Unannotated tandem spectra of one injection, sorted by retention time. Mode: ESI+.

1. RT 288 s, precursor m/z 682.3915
279.1132 29
453.1234 36
454.1262 39
509.1817 96
510.1875 207
565.2466 53
566.2460 167
621.3069 193
622.3108 999
623.3173 32

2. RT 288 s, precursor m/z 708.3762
88.0766 107
509.1866 25
565.2420 7
565.2607 5
621.3063 166
706.0870 7
708.3740 999

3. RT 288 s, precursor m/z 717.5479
97.0761 374
184.0734 679
537.5023 58
621.3027 124
621.3234 72
622.2897 83
699.5496 175
699.5888 22
717.5458 999

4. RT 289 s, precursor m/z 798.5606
178.1316 5
184.0733 146
538.5007 7
556.5305 6
621.3124 14
657.5181 9
700.5364 6
738.2285 6
780.5496 254
798.5559 999

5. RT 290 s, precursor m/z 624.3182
223.0517 21
280.1181 22
336.1786 20
455.1275 42
456.1339 29
511.1908 102
512.1926 151
567.2556 49
568.2556 157
624.3193 999

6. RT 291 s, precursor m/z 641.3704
455.1273 36
456.1302 33
510.1891 28
511.1897 118
512.1938 174
567.2482 59
568.2545 167
623.3127 47
624.3181 999

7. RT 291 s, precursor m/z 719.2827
125.0004 11
184.0737 398
463.3179 15
465.3769 9
659.2441 14
659.2684 13
677.2521 9
701.5541 56
701.5952 10
719.2773 999

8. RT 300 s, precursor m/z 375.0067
98.9827 23
216.9694 52
256.9704 215
314.9652 40
314.9934 999
332.9861 85
339.3224 333
340.3299 254
340.3503 151
375.0039 134

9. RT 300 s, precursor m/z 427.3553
165.0910 527
177.0889 103
178.0925 54
189.0965 52
191.1060 104
205.1211 84
233.1565 57
409.3513 54
410.3348 770
427.3542 999

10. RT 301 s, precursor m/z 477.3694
59.0628 514
223.0505 73
239.1433 100
271.2046 86
279.1154 145
335.1777 287
361.1032 115
417.1444 104
417.1662 154
477.3684 999

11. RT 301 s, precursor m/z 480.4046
125.0607 57
167.0721 97
337.3474 65
385.3448 105
403.3568 274
417.3768 84
427.3499 121
445.3653 753
463.3779 999
480.4043 366

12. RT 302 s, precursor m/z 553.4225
59.0637 422
219.1879 109
553.4234 999

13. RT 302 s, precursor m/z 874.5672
59.0620 26
195.0405 65
253.0905 149
254.0943 70
597.4834 25
601.5219 48
679.3575 58
679.3871 21
680.3622 269
874.5672 999

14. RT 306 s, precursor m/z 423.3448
165.0928 233
177.0923 136
193.1258 145
265.1717 214
318.9828 137
373.3067 233
391.3113 213
405.3329 397
406.3635 132
423.3423 999

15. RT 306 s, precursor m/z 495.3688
59.0615 203
125.0617 218
153.0562 761
167.1264 196
223.1277 243
413.2656 242
419.3415 396
419.3577 999
419.3716 606
428.3806 180

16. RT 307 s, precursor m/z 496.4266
133.0864 235
155.0756 208
184.0761 246
283.1720 584
335.3351 357
419.3476 171
420.3539 514
455.3119 312
479.3931 396
496.4290 999

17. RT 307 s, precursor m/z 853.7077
117.0955 43
175.1308 69
184.0776 44
233.1766 85
541.3956 999
617.1846 80
697.5247 79
835.5934 76
836.6753 298
853.7031 689

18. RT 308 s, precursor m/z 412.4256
59.0628 829
100.1129 470
217.0073 164
217.0197 306
218.0151 170
218.0289 347
232.9794 674
250.9889 163
293.0047 874
412.4300 999

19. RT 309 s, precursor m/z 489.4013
58.8912 58
59.0611 156
195.0363 194
237.0885 999

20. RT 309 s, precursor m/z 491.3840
59.0624 528
100.1109 14
100.1168 42
491.3847 999

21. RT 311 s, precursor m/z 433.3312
71.0874 158
85.1034 126
127.1510 97
141.1695 109
149.0229 444
195.0358 126
239.1014 125
275.1630 175
307.1963 103
433.3279 999

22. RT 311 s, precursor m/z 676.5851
124.9997 45
184.0737 999
185.0766 298
616.1734 75
658.5351 62
674.3769 29

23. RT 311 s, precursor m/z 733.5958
184.0733 300
675.5412 999
733.5942 113

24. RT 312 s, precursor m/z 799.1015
184.0729 70
217.0168 586
411.0441 999
587.0523 60
587.0777 71
605.0696 239
605.0989 115
697.5192 81
799.0911 48
799.1133 49

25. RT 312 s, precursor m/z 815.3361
116.9666 59
184.0720 76
195.0366 773
427.0193 138
603.0409 174
616.1724 87
621.0436 237
698.5237 53
797.0404 79
815.3382 999

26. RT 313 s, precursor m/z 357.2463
59.0634 99
86.0982 103
104.1095 101
162.9485 403
222.0179 130
236.2424 105
252.1419 74
340.3607 134
348.2455 415
357.2481 999

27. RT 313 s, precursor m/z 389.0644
116.9686 286
134.9786 42
152.9889 23
195.0365 999
371.0528 227
389.0653 63

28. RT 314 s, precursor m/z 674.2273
184.0744 25
195.0337 39
480.4001 41
555.1807 34
557.1381 21
557.1631 38
614.1879 425
616.1729 999
674.2293 136

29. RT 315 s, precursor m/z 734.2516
184.0719 60
557.1741 22
616.1763 999
674.2327 132
675.5569 37
676.5507 119

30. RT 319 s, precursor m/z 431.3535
116.9680 229
134.9777 43
151.0784 44
165.0631 27
167.0699 58
195.0368 692
237.0830 999
370.7589 35
371.2634 37
431.3501 340

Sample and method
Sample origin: Homo sapiens
Method: QTOF positive mode
Treatment: electroconvulsive therapy
Clinical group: treatment-resistant depression
Time: baseline before first ECT
Material: blood plasma
Project: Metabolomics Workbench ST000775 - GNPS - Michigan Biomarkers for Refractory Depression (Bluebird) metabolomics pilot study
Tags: Metabolomics Workbench, ST000775, MS analysis
